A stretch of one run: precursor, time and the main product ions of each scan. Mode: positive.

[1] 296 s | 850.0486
dominant [>50%]:
807.9991
major [20-50%]:
850.0582
minor [5-20%]:
675.9836,808.9997,675.9572,299.9292,563.9683,411.9459,695.9913,367.2178,479.3033,276.9671,641.3512,410.9214,604.3215,809.9742
trace [<5%]:
236.9563,622.0266,440.0027,792.3987,339.9394,409.2648,636.2606,533.3257,228.9044,250.9123,221.0742,693.9733

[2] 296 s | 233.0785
dominant [>50%]:
233.0809
minor [5-20%]:
155.1430,155.0142

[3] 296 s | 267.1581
dominant [>50%]:
267.1545
minor [5-20%]:
113.1299,251.1656,107.0832,249.2312,238.1814,215.0288,171.1163,265.1909,209.0480
trace [<5%]:
250.2785

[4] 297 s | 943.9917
dominant [>50%]:
943.9919
minor [5-20%]:
215.1775,322.1069,431.2835,145.0281,527.1921,582.2109,605.3542,125.0940,181.1210,549.2950,677.2657,368.1318,365.2024,596.2438,743.4234,577.3293,384.1896,640.9586,447.2777,941.1868,444.1957,924.5386,534.3201,399.2259,506.2881,703.3287,910.4306

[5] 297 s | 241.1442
dominant [>50%]:
181.1222,87.0785
major [20-50%]:
155.0668
minor [5-20%]:
223.2248,241.1411,207.1422,223.2002,223.1284,153.1248,105.0319,185.0835

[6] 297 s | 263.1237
dominant [>50%]:
263.1242
minor [5-20%]:
261.2430,259.1156,89.0587,252.0073,207.0966,203.0018

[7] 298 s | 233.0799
dominant [>50%]:
233.0787
major [20-50%]:
141.0905
minor [5-20%]:
175.1495,215.1648

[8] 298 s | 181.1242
dominant [>50%]:
111.0774,135.1175,154.1284,141.9558,153.1221
major [20-50%]:
121.0681,163.1153
minor [5-20%]:
131.9665

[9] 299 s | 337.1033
dominant [>50%]:
337.1008
minor [5-20%]:
335.2251
trace [<5%]:
113.0996,149.0562,191.1451,335.1680,279.0812,335.1487,333.1162,303.1629,321.1706,313.2457,233.0653,331.7113,258.9303,297.3098,312.7073,143.0679

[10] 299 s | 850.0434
dominant [>50%]:
807.9968
major [20-50%]:
675.9848
minor [5-20%]:
809.0118,432.9527,431.9609,379.2123,248.9179,261.1125,245.9494,315.9511,481.3010,655.9769,189.1088,194.1308,263.1821,449.2487
trace [<5%]:
557.1105,238.9602,289.0907,223.0571,293.1905,319.9250,563.9435,563.9667,635.9927,227.9269,181.0323,328.9614

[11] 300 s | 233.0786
dominant [>50%]:
233.0782
minor [5-20%]:
191.1411,196.1696,110.1006,159.0881,99.9835

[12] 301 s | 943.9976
dominant [>50%]:
943.9960
minor [5-20%]:
328.1332,667.1215,289.1741,356.1606,779.1107,239.1100,340.1112,421.2796,309.1677,784.4429,646.0823,243.1057,353.0213,297.1662,523.9957,556.2499,863.2888,586.3717,787.3098,378.0709,537.3284,367.1433,926.4858,764.3301
trace [<5%]:
261.1537,747.3975,607.1946

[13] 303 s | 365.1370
dominant [>50%]:
365.1394
minor [5-20%]:
363.2177,181.0871,230.1565,247.0585,237.2191,275.2422,173.1519,347.3258,340.2264,305.2362,310.2207,363.1734

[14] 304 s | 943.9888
dominant [>50%]:
943.9824
major [20-50%]:
349.1837
minor [5-20%]:
324.1279,335.1885,135.0787,707.1322,888.1946,241.1290,569.3175,393.2188,683.2760,621.3452,673.0289,942.4020,387.2477,603.3522,645.2039,195.0659,241.0844,99.0485,467.2685,431.2204,644.4290,611.3654,321.8893,709.2151,549.2701,736.3749

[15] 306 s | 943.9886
dominant [>50%]:
943.9927
minor [5-20%]:
311.1238,348.2322,575.2511,299.1474,226.1371,460.2354,903.0105,178.0516,479.2581,941.4933,331.1017,939.4526,435.2639,614.4099,631.2439,276.2053,625.1437,928.5603,449.1301,539.2001,688.3422,690.3181,442.1991,583.3101,941.5804,537.1135,501.2392

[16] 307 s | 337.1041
dominant [>50%]:
337.1077
major [20-50%]:
335.2194
trace [<5%]:
254.8265,321.0938,335.1799,195.0777,167.0752,164.9288,169.0982,97.0297,154.1317,257.0686,185.0690,331.0629,250.0492,201.0973,217.0852,301.2267,294.1617,265.1199,314.1470,125.1019

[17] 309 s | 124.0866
dominant [>50%]:
124.0882
minor [5-20%]:
84.0401

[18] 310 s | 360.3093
dominant [>50%]:
171.0998,192.1420,203.1815,111.0419,86.0586,172.9897,349.8470,195.1320,139.1093,154.1303,358.2280,303.1838,313.1486
major [20-50%]:
268.1942,245.2367,323.2379

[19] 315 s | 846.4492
dominant [>50%]:
437.1919,807.9987,415.2073,432.2331
major [20-50%]:
119.0852,675.9701,435.2658,337.1674,135.0789,295.1949,229.0946
minor [5-20%]:
375.2199,235.9789,813.3685,844.4854,163.1040,277.1157,563.9655,234.9766,237.9750,305.1959,227.0696,586.2640,461.2758,843.5205,177.9875,231.9873,445.1098

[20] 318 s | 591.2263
dominant [>50%]:
247.0591
major [20-50%]:
137.0574,203.1048,589.4124,589.3123
minor [5-20%]:
184.0736,465.2745,263.1083,588.3765,140.0772,591.2222,139.0754,289.1160,272.1314,447.2641,163.0413,176.0716,295.1413,204.1032,261.0139,175.1099,548.0646,399.2477,327.1542,248.0659,359.2509,528.3028,335.2092

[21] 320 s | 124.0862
dominant [>50%]:
124.0861
major [20-50%]:
123.9659

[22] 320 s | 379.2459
dominant [>50%]:
379.2412
major [20-50%]:
311.1849,359.2565,189.1308,121.0616,227.1286,249.1149,331.2338,377.2254,301.2166,214.0262,192.0232,341.2137,361.1989,191.1407
minor [5-20%]:
195.0822,230.1375,247.1297,337.0405,362.2722,239.1676,363.1735,183.0962

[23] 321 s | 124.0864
dominant [>50%]:
124.0875
minor [5-20%]:
124.0426,123.9644,123.7814

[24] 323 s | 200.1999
dominant [>50%]:
200.2001

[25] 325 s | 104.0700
dominant [>50%]:
104.0722

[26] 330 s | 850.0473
dominant [>50%]:
807.9976
minor [5-20%]:
808.9974,675.9911,563.9510,320.9333,583.9692,675.9329,591.3347,385.2817,477.0894,391.9551,537.3124,232.1469,628.3196,310.1891,349.9523
trace [<5%]:
221.1154,460.9861,421.0287,228.9272,360.9266,449.2410,452.1853,331.1512,346.9669,473.9286,226.9098,485.2886

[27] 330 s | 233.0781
dominant [>50%]:
233.0781
major [20-50%]:
193.1381

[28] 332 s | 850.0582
dominant [>50%]:
807.9935
major [20-50%]:
850.0476
minor [5-20%]:
675.9742,655.9764,809.0114,583.9760,264.1925,351.1805,245.9382,563.9590,299.9244,355.1840,335.1805,666.4171
trace [<5%]:
591.3167,848.4753,226.9147,143.1071,215.1332,523.2330,574.0078,232.9428,227.9298,437.1891,491.2279,513.9795,619.3655,194.0891

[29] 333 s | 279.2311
dominant [>50%]:
279.2271,99.0407
major [20-50%]:
261.2024,151.1386,243.2115,95.0848,223.0605,262.2276
minor [5-20%]:
204.1823,97.0628,203.1789

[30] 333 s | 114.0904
dominant [>50%]:
114.0911
minor [5-20%]:
90.9441

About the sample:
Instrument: maXis
Run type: blank
Dataset: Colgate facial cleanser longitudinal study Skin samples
